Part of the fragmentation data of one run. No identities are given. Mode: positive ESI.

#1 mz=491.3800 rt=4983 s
195.027 5.3
277.233 6.5
361.222 7.8
379.370 6.5
392.248 12.1
403.263 24.0
417.330 5.8
429.394 7.1
431.314 28.9
432.216 5.2
433.361 15.9
434.421 6.2
435.236 14.0
445.324 7.2
447.316 5.9
450.186 14.2
454.786 8.9
455.502 10.7
463.362 5.8
473.336 100.0
474.312 21.9
483.127 12.9

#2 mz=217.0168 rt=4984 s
97.112 3.2
105.089 4.3
111.096 6.4
121.072 6.8
129.006 6.9
130.000 6.1
133.114 6.1
135.153 11.4
147.097 7.4
155.127 62.0
157.142 100.0
158.091 18.8
159.196 6.0
161.104 10.2
171.193 4.1
173.078 58.9
175.066 37.0
176.053 81.0
185.224 11.2
189.141 30.7
199.116 91.4
200.120 18.7

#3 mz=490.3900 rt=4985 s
269.195 10.7
299.263 7.6
321.350 8.7
358.284 9.4
360.308 7.5
391.247 98.6
402.286 15.5
409.440 8.9
418.046 11.1
430.252 27.7
431.361 13.0
432.448 24.0
434.445 7.7
444.703 10.9
445.523 31.6
446.492 8.3
450.153 9.0
454.323 20.5
455.368 23.7
472.403 100.0
473.428 60.9
481.786 9.1

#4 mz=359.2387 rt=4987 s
122.997 7.8
137.109 8.5
163.203 10.7
183.106 7.5
211.160 13.0
227.133 11.1
229.151 6.7
247.310 8.3
255.119 15.3
260.177 6.8
271.112 25.9
285.036 6.7
299.190 26.9
301.238 6.6
314.339 18.5
315.302 11.1
317.133 24.5
323.297 6.3
324.206 7.2
331.293 7.7
341.240 100.0
342.222 47.9

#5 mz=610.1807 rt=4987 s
100.112 3.7
149.044 15.0
167.055 3.0
221.083 26.8
225.041 3.3
239.094 11.7
255.230 1.4
266.997 4.3
268.975 1.0
281.050 13.0
283.262 9.8
285.008 30.8
299.060 18.6
311.293 1.9
326.964 1.6
344.974 5.0
355.068 100.0
373.078 1.1
400.982 12.3
415.034 9.2
418.993 7.1
489.055 1.8

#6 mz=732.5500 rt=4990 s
184.031 100.0
420.358 1.4
476.374 1.8
496.327 3.1
544.523 1.2
547.447 1.0
591.599 3.6
602.442 1.3
616.672 1.7
632.646 1.0
633.489 1.4
643.718 1.0
647.420 1.0
662.685 1.1
670.716 2.0
672.507 6.6
675.010 1.9
688.561 1.1
697.277 1.8
702.550 1.2
714.568 20.3
715.532 14.2

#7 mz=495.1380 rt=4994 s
95.085 1.4
97.101 1.1
100.112 2.0
109.101 2.4
114.913 1.9
123.041 1.4
123.116 1.2
156.960 1.8
217.016 5.3
259.064 100.0
327.076 37.5
383.139 63.5
439.201 41.3

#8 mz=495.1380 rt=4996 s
258.968 100.0
363.242 1.0
383.138 1.8
407.229 1.6
421.195 1.1
434.367 1.2
435.251 4.6
437.305 1.7
439.183 33.7
440.146 1.3
449.347 1.8
450.427 1.9
459.347 1.5
476.429 4.4
477.465 8.0
478.353 1.5

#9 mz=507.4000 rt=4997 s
271.237 5.8
279.343 4.0
295.282 3.8
321.252 4.4
335.271 4.5
377.345 4.1
405.361 3.8
419.393 8.7
445.433 8.1
447.332 35.5
448.456 15.4
449.375 17.8
450.092 17.5
453.430 3.6
461.439 18.7
462.412 100.0
463.418 6.6
471.482 13.6
488.707 7.6
489.457 100.0
490.386 13.7
498.289 5.1

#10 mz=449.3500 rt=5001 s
95.881 29.9
97.101 63.9
100.112 44.0
109.101 99.2
123.116 100.0
127.952 30.1
149.023 97.7
150.026 46.1
151.026 35.3
151.147 35.9
173.985 32.7
179.179 37.6
217.787 35.3
218.901 34.6
361.309 38.1
389.235 57.3
431.321 54.4
431.351 57.0
431.419 34.9

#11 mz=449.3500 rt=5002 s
85.059 26.6
99.056 22.9
141.030 77.1
142.075 71.8
143.127 12.5
149.118 7.2
289.061 37.4
290.131 99.3
291.150 100.0
307.222 8.9
308.143 33.4
309.276 24.8
349.288 7.9
361.314 15.4
389.380 30.8
391.258 11.8
393.058 6.5
405.257 8.2
413.345 10.4
431.377 90.2
432.340 11.4
433.122 9.8

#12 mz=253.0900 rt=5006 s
95.085 2.1
100.112 5.4
108.926 42.7
109.101 3.5
116.968 5.9
123.117 1.9
126.937 11.8
132.962 15.4
149.132 2.2
150.973 3.8
168.983 100.0
177.126 1.9
179.067 4.2
193.002 1.8
193.020 2.4
195.035 7.5
195.100 3.0
211.030 24.5
211.151 2.6
217.158 2.9
235.128 2.4
235.167 4.9

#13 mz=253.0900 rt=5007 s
115.104 1.6
123.100 4.3
125.156 2.4
141.095 2.4
151.072 2.0
153.156 3.1
165.216 1.5
169.076 6.9
177.194 2.6
179.067 5.3
189.178 1.5
193.031 12.6
195.089 22.2
197.104 5.6
207.240 4.2
210.188 2.8
211.048 100.0
212.063 2.8
217.216 10.2
225.173 2.5
235.185 53.8
236.224 4.6

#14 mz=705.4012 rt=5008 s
104.050 4.9
123.041 6.7
148.118 4.8
181.083 8.4
184.072 93.9
185.077 11.0
251.127 5.7
259.064 100.0
266.029 4.5
269.138 5.1
364.889 4.7
383.209 4.4
431.863 4.5
453.224 8.8
469.327 26.2
491.025 4.8
514.969 5.4
575.331 4.8
579.356 17.5
625.204 4.7
669.600 5.6
677.462 4.8

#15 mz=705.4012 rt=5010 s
184.095 6.1
259.038 52.3
443.314 3.2
469.369 100.0
499.406 3.3
501.266 3.3
515.431 2.2
531.662 2.3
533.423 3.2
559.651 2.6
573.453 2.5
575.373 2.8
579.521 12.6
617.450 2.7
631.562 5.1
645.398 11.9
647.503 6.6
661.460 2.9
669.745 2.3
686.732 3.9
687.645 19.5
688.643 2.3

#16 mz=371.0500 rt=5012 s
129.045 20.2
147.080 18.8
194.993 23.6
237.112 3.6
241.099 20.4
255.128 3.7
259.132 59.6
268.279 9.4
269.048 5.4
283.159 7.4
294.953 11.2
309.276 3.6
311.213 15.6
312.341 4.4
313.176 5.4
328.292 4.3
328.989 100.0
335.251 3.9
352.271 11.0
353.145 36.9
354.219 7.3
355.039 32.5

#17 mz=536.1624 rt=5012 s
100.112 4.7
147.065 4.1
149.044 56.5
167.055 11.9
221.083 12.4
223.062 10.8
225.041 3.6
239.094 5.2
281.050 76.1
283.027 1.3
299.060 100.0
320.919 1.3
326.964 6.0
341.016 10.0
344.974 26.0
355.070 1.9
358.839 1.3
359.027 13.6
415.035 45.2
417.855 5.5
476.868 5.5
503.103 1.7

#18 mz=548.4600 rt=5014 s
305.097 9.9
306.171 11.7
348.313 7.6
418.318 11.1
434.509 6.7
447.495 6.2
448.449 10.8
449.440 26.7
460.449 10.0
461.311 6.1
475.465 20.0
484.366 7.1
488.453 22.7
489.292 11.7
490.253 18.5
491.088 13.8
493.343 8.7
504.576 6.1
512.466 11.9
513.329 6.6
530.301 100.0
531.408 61.1

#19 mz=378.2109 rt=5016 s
99.077 10.9
111.093 8.5
113.030 7.3
115.044 13.3
123.026 16.6
125.123 8.7
137.103 8.6
197.162 6.0
248.141 9.4
289.348 6.5
293.145 7.7
315.277 7.5
318.219 38.1
319.274 11.8
320.113 11.5
321.142 7.8
332.363 5.6
333.235 14.5
343.241 14.1
359.297 18.8
360.244 100.0
361.220 55.1

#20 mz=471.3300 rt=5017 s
209.030 21.8
223.111 21.5
237.076 18.5
267.182 14.6
270.155 32.8
271.244 65.6
281.155 19.4
283.141 27.8
297.129 25.2
330.283 24.3
331.200 52.7
339.222 22.6
341.192 28.9
359.231 16.1
383.238 28.1
395.156 18.0
397.165 27.2
411.268 37.5
413.097 57.2
429.138 26.1
453.419 100.0
454.307 43.6

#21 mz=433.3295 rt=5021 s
85.085 30.4
99.115 14.3
127.027 49.7
141.070 57.9
148.935 19.3
208.918 5.4
210.928 6.7
275.091 85.6
289.075 100.0
293.106 29.8
307.146 25.3
318.880 9.1
320.900 53.9
322.018 2.7
322.856 36.5
323.933 2.6
345.218 2.9
373.180 4.3
375.280 3.3
414.396 2.8
415.356 20.5
416.243 7.2

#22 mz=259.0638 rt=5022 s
147.178 8.9
149.017 12.1
151.116 7.3
156.011 6.5
157.020 36.1
159.010 19.3
163.150 9.9
175.103 19.9
185.155 14.7
186.169 9.4
189.201 9.8
199.078 55.8
203.209 27.5
215.171 6.5
216.116 15.3
217.082 70.5
217.974 15.6
224.092 6.5
230.279 6.5
231.259 11.6
241.206 100.0
242.196 25.1

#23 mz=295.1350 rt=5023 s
123.125 8.0
135.025 3.6
149.186 9.7
157.109 3.7
159.122 7.3
165.109 5.0
179.157 5.2
181.134 4.6
193.162 4.4
207.168 6.9
221.240 3.8
235.079 19.6
236.290 4.2
237.069 100.0
238.059 3.7
249.256 7.2
253.201 7.6
259.255 9.7
263.322 6.9
267.322 3.9
277.137 89.8
278.216 8.2

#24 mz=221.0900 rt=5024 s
90.952 0.6
102.952 1.3
104.968 3.1
116.968 2.3
118.983 32.9
132.999 2.2
136.994 0.9
160.926 2.2
161.030 28.7
163.111 0.5
179.041 8.3
221.087 100.0

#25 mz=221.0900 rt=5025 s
95.080 3.3
109.965 2.1
123.049 8.6
124.059 2.3
133.098 3.0
137.070 6.3
139.159 3.8
142.999 2.5
147.182 7.4
160.978 32.6
162.108 3.7
163.085 17.5
165.114 8.7
175.161 16.8
177.115 6.1
179.160 17.5
180.019 2.9
191.988 3.1
193.091 21.1
202.177 2.9
203.066 100.0
204.009 4.8

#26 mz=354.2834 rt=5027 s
103.077 100.0
175.062 71.8
335.328 1.2
337.257 33.6

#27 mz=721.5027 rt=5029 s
146.982 3.0
184.072 100.0
185.076 10.5
209.084 2.3
267.122 2.4
352.260 2.0
382.346 2.0
419.212 2.6
449.716 2.4
470.504 2.1
664.759 2.3

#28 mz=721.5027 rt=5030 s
184.068 43.0
265.156 12.6
307.208 12.6
393.316 14.0
455.433 18.2
469.346 16.5
485.383 17.0
533.418 20.5
575.388 20.6
597.576 15.1
606.645 15.5
622.513 22.1
623.612 18.8
633.577 24.1
647.513 15.4
661.478 100.0
663.606 18.2
676.793 18.0
685.489 15.2
702.908 34.0
703.690 99.8
704.750 39.1

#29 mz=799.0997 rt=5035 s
100.112 11.2
123.041 8.6
137.056 6.2
144.926 5.5
146.981 27.6
169.023 6.4
181.083 8.0
184.072 100.0
185.076 7.7
213.911 6.1
275.938 5.6
314.923 13.0
427.061 9.1
429.063 45.4
455.989 7.0
554.050 7.7
593.585 10.7
594.595 6.6
659.431 6.0
693.497 5.4
739.557 18.3
765.575 6.4

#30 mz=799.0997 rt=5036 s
183.986 20.5
429.121 14.0
539.391 7.5
553.561 7.9
604.906 12.4
616.911 8.0
657.696 12.4
658.664 9.3
667.588 9.1
669.305 7.2
711.687 12.2
725.530 11.2
737.850 10.7
738.626 11.2
739.605 100.0
740.651 36.8
741.680 10.8
755.488 18.7
756.529 13.9
762.783 11.8
780.870 47.9
781.789 73.2

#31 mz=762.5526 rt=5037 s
183.996 37.9
185.041 2.1
283.112 1.1
505.167 1.5
577.599 4.1
607.458 12.3
621.670 1.8
663.464 100.0
664.421 3.0
699.889 1.0
702.507 3.6
705.430 1.4
717.723 1.5
719.123 2.2
743.688 2.3
744.628 7.7
745.740 2.7

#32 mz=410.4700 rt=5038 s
100.081 0.9
164.110 0.6
209.141 0.5
216.949 10.8
278.242 0.8
280.273 0.8
323.215 0.7
336.168 0.7
348.367 0.7
350.196 4.4
351.190 1.3
352.303 2.0
353.185 0.6
365.431 0.7
369.230 1.5
374.405 1.2
375.360 0.7
392.312 10.7
393.235 7.5
410.475 100.0

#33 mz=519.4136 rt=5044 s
195.068 10.0
254.996 12.9
283.179 7.3
311.228 6.8
313.109 18.9
327.179 12.8
371.254 7.1
387.217 10.1
403.268 7.2
405.463 8.9
431.285 13.6
443.421 8.1
445.315 17.1
457.404 10.6
459.264 28.6
461.319 33.3
474.393 7.8
483.470 10.2
500.657 13.3
501.441 100.0
502.546 18.8
503.254 8.7

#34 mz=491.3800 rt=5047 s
255.137 6.3
333.298 6.5
359.350 6.4
361.328 5.1
377.307 5.4
389.356 5.9
391.377 7.7
392.298 8.9
403.301 16.1
415.409 5.8
417.344 12.4
429.429 8.1
431.415 44.4
433.402 17.9
435.255 11.3
446.400 6.7
450.024 12.8
455.338 14.0
456.366 5.6
473.366 100.0
474.442 25.7
483.140 12.6

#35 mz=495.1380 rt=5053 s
217.017 1.9
259.064 100.0
327.077 3.1
383.139 13.1
439.202 29.6

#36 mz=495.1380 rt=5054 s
259.041 100.0
383.209 1.2
407.283 1.0
435.263 3.8
437.340 1.6
439.199 27.0
449.485 1.7
450.445 1.9
459.499 1.5
476.410 4.8
477.346 5.5
478.263 1.3

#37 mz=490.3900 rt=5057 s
113.085 6.5
265.209 7.1
355.245 6.2
391.329 61.2
402.245 14.6
403.299 6.4
405.332 7.2
416.332 10.4
427.270 9.9
430.209 18.2
431.350 10.9
432.321 12.6
433.320 9.9
444.718 8.0
445.439 33.8
447.261 6.0
450.007 15.6
453.661 7.5
455.243 22.1
472.319 100.0
473.331 53.0
481.504 13.8

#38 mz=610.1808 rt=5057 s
100.112 3.7
149.044 17.0
167.055 4.0
221.083 28.3
225.042 2.9
239.094 15.8
255.231 2.0
266.999 5.5
268.979 1.5
281.050 16.4
283.262 12.7
285.008 36.3
299.061 21.3
311.294 1.7
326.964 1.6
344.975 6.2
355.068 100.0
373.080 1.5
400.983 12.6
415.035 9.6
418.994 6.9
489.050 1.3

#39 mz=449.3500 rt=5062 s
100.112 3.7
108.881 3.5
109.101 5.0
123.041 2.7
149.022 8.0
150.026 8.2
165.807 2.8
183.107 2.6
193.079 3.3
197.924 3.2
224.778 3.5
301.831 3.0
318.877 3.1
333.278 3.4
335.179 4.2
361.310 3.5
389.262 2.8
391.337 3.5
398.285 3.3
431.313 8.0
449.357 100.0

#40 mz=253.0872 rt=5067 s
95.085 3.2
100.112 6.5
108.926 65.1
109.101 3.0
116.968 8.1
121.100 2.3
123.080 3.5
123.116 2.4
126.937 14.8
132.962 20.3
149.132 2.7
150.973 4.5
168.983 100.0
177.127 2.1
179.067 4.4
195.035 5.7
195.100 3.4
211.030 19.1
211.152 3.1
217.157 2.5
235.166 3.2
235.201 2.1

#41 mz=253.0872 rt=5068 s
111.144 2.5
113.118 2.2
123.098 7.9
125.121 2.0
151.136 5.3
165.207 2.5
168.974 9.8
175.108 3.1
177.065 2.9
181.215 1.9
189.215 1.8
193.098 14.7
195.015 24.6
197.146 4.7
207.106 6.5
210.159 5.5
211.022 100.0
211.802 3.2
217.215 11.1
225.208 2.1
235.204 64.9
236.220 5.1

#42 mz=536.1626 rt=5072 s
100.112 4.4
109.101 1.2
147.065 3.3
149.044 60.4
167.055 12.4
221.083 12.5
223.063 10.6
225.042 3.4
239.094 6.2
281.050 80.9
283.027 1.5
299.060 100.0
326.964 6.4
341.016 9.1
344.975 23.2
355.068 2.9
358.843 1.3
359.027 15.9
415.035 47.4
417.855 5.3
476.869 6.5
503.105 2.4

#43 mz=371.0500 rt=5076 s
128.968 26.5
147.008 15.2
194.982 21.8
203.078 4.1
237.100 4.3
241.196 21.9
255.153 6.1
259.123 76.1
268.321 9.8
269.125 4.8
283.065 4.7
295.040 12.5
309.277 5.2
311.105 12.0
312.207 4.2
313.146 5.5
328.153 4.4
329.011 100.0
352.268 9.4
353.189 49.0
354.250 5.2
355.069 52.8

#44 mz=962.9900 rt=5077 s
427.422 7.9
585.322 11.5
601.648 8.7
635.527 9.4
686.688 8.9
696.823 8.8
701.357 15.8
757.895 7.3
758.626 7.7
763.558 7.8
799.026 8.1
831.439 11.7
858.601 7.7
881.457 13.3
900.168 8.3
902.629 40.1
903.612 22.8
905.030 66.1
927.853 19.6
944.963 100.0
945.961 78.2
954.411 7.7

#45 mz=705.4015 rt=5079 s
184.037 8.1
259.038 64.7
259.864 2.3
457.395 1.9
469.365 100.0
501.397 3.3
505.390 1.9
515.568 2.2
517.391 2.3
559.571 2.7
573.556 3.1
575.347 5.6
579.465 8.2
617.596 2.1
631.563 3.2
645.452 12.3
646.918 2.7
647.617 5.3
671.520 2.0
686.858 2.1
687.653 18.0
688.629 4.4

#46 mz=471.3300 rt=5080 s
209.017 24.6
237.107 10.4
253.137 15.6
255.149 20.4
267.102 15.2
270.242 24.8
271.241 32.0
281.156 19.4
283.158 14.9
295.173 11.3
311.132 13.5
325.095 11.9
330.237 23.0
331.242 17.5
339.187 24.7
341.183 13.6
353.162 12.0
383.161 33.1
411.199 34.3
413.253 18.0
453.363 100.0
454.447 32.2

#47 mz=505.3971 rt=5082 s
283.014 13.0
293.268 8.2
311.112 8.7
343.258 6.2
373.293 5.4
375.342 5.8
379.379 5.7
417.241 12.5
432.278 5.6
445.401 25.1
446.226 5.3
447.311 34.0
448.331 9.3
452.384 4.8
459.490 8.3
460.324 14.4
469.375 10.3
471.302 4.8
475.480 5.7
487.457 100.0
488.252 29.4
497.008 10.3

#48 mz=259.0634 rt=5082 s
121.078 4.6
149.169 11.3
151.094 14.8
153.061 3.5
156.995 27.2
161.189 4.2
175.178 5.1
177.120 11.7
189.063 11.6
199.156 35.8
199.915 3.6
201.164 11.0
203.252 7.6
210.184 3.7
213.090 9.0
214.203 6.3
215.111 5.9
217.104 100.0
224.182 7.7
227.144 6.6
231.089 10.5
241.214 77.8

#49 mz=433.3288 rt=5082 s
98.984 100.0
100.112 1.5
109.101 1.2
123.041 1.2
123.116 1.4
149.023 38.7
208.952 13.0
210.949 15.4
212.947 1.8
238.998 2.1

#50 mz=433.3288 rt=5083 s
85.098 30.0
127.057 58.1
141.077 57.3
148.983 16.3
208.883 5.2
210.890 7.0
239.102 2.9
275.121 100.0
289.098 88.2
293.174 25.0
307.184 29.1
318.982 6.4
320.932 59.9
322.933 41.0
345.221 4.4
372.713 2.9
373.321 6.5
375.381 3.9
397.264 4.8
414.360 4.2
415.348 25.8
416.261 8.1

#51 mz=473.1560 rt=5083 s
96.906 2.5
103.075 14.2
108.867 2.3
116.968 15.9
123.041 3.8
137.058 2.6
181.082 5.8
195.035 100.0
197.077 5.7
207.098 3.5
209.078 6.5
237.082 36.5
255.118 4.7
267.119 10.5
281.136 3.5
296.941 9.5
325.160 3.7
341.157 3.7
354.977 2.3
361.156 8.3
399.199 2.9
417.217 12.6

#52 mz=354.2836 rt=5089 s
103.057 100.0
175.034 72.0
175.804 1.3
294.168 1.1
335.399 1.6
336.395 7.8
337.222 32.2

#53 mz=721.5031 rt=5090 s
100.112 3.7
123.040 3.4
124.999 2.5
181.082 6.0
184.072 100.0
185.076 15.1
197.877 2.4
253.141 2.9
255.117 3.2
333.868 2.6
342.949 2.4
379.806 3.0
428.651 2.6
445.193 2.2
517.402 2.5
616.008 2.7
654.548 2.6

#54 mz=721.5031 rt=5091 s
184.042 75.3
417.394 14.2
469.423 10.2
475.532 10.2
485.458 12.4
515.387 12.0
533.464 19.8
573.508 13.8
575.498 23.8
589.520 15.1
591.454 25.7
597.639 16.1
603.589 10.9
633.568 12.6
643.752 15.9
647.359 19.7
661.543 98.4
663.443 24.5
664.571 19.5
703.024 26.9
703.742 100.0
704.716 19.8

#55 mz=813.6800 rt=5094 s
184.041 100.0
185.093 1.6
606.595 1.9
627.669 3.6
628.601 23.3
629.447 2.8
651.512 1.9
673.533 5.9
674.653 1.8
725.633 3.6
726.718 2.1
728.646 2.6
753.041 2.3
753.774 8.1
754.664 6.1
755.715 6.7
756.704 2.7
769.842 1.5
771.670 3.0
777.860 2.0
795.700 43.9
796.771 3.4

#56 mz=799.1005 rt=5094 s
109.101 10.5
120.965 8.7
130.053 6.1
146.981 26.9
149.039 7.4
164.007 7.7
184.073 100.0
185.046 6.7
253.142 7.3
314.925 10.6
331.412 7.2
345.387 6.6
418.116 7.5
426.447 6.2
428.064 9.9
429.064 37.5
555.811 6.6
593.573 11.2
612.253 6.4
723.818 7.4
739.553 20.2
740.580 11.8

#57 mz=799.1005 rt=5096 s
184.010 23.7
553.686 9.7
615.768 7.0
657.603 10.8
658.686 17.3
667.446 7.5
669.580 9.9
710.777 9.7
714.013 8.9
724.607 7.4
737.824 17.7
738.733 19.8
739.640 100.0
740.690 45.6
741.586 16.1
754.994 8.1
755.628 20.1
756.582 9.4
763.768 9.8
780.779 42.9
781.688 83.1
782.658 7.0

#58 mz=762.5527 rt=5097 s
184.011 37.8
185.063 1.6
283.046 2.1
505.237 1.3
577.587 4.4
607.486 6.7
616.386 1.2
621.536 1.3
663.473 100.0
664.156 7.3
702.478 4.0
704.239 1.7
704.963 1.2
719.376 1.2
726.942 1.6
743.842 3.7
744.713 7.6
745.582 3.5

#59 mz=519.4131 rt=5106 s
253.105 8.9
255.061 12.8
313.095 7.4
327.224 9.3
371.278 8.2
387.170 14.6
403.078 8.1
420.369 6.6
431.298 7.8
443.235 5.7
445.293 20.6
457.340 6.1
459.317 29.1
461.303 24.6
462.326 6.2
473.424 5.9
475.453 7.5
483.223 9.1
484.225 6.3
501.324 100.0
502.318 18.4
503.148 10.6

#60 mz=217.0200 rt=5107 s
91.105 3.7
95.095 3.8
99.055 4.0
111.063 4.9
114.992 2.6
130.012 4.1
133.147 6.0
135.151 4.0
143.143 7.0
155.048 33.0
157.148 91.3
157.961 24.0
158.970 2.6
161.168 16.2
173.037 55.6
173.927 6.4
175.051 25.7
175.990 22.0
185.168 4.7
189.245 13.2
199.140 100.0
200.192 22.6

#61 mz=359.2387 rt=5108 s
123.045 17.9
137.059 12.7
211.157 9.1
221.131 6.9
237.070 8.3
247.145 16.1
255.141 10.0
271.158 22.5
283.140 6.2
285.153 13.1
296.223 7.1
299.148 25.8
301.135 11.8
302.226 7.2
313.211 6.7
314.238 14.0
315.208 10.4
316.235 14.1
317.150 17.5
323.147 9.3
341.262 100.0
342.181 33.3

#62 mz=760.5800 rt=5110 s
184.022 100.0
184.905 4.2
281.052 6.3
282.156 3.1
283.044 4.6
355.104 2.7
357.246 2.8
392.370 2.4
429.157 2.7
431.106 5.8
503.075 3.3
504.201 3.1
505.161 12.2
506.118 2.6
619.748 5.0
672.588 2.7
700.649 5.9
701.588 2.8
715.785 2.9
741.876 3.4
742.747 20.8
743.809 5.7

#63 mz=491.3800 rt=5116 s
195.059 7.9
297.215 5.6
329.066 5.9
333.301 7.0
392.277 7.8
403.241 28.7
417.387 9.8
429.226 7.5
431.292 44.4
432.771 11.9
433.388 15.2
434.970 13.9
445.436 6.1
446.354 7.4
447.421 5.6
449.120 8.1
450.135 5.9
455.406 17.8
473.326 100.0
474.426 11.2
482.826 7.5
483.568 5.2

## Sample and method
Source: Mus musculus
Instrument: LTQ Orbitrap Velos
Study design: Mouse lungs were collected after infection with wild-type H7N9 influenza virus, mutant H7N9 viruses or mock inoculum. Lipidomics was measured at 1, 2, 4 and 7 days post infection to follow the host lipid response over time.
Method: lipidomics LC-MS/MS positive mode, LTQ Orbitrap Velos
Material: lung
Time: 4 days
Dataset: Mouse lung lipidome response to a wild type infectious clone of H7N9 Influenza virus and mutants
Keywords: omics, lipidomics, H7N9
Accession: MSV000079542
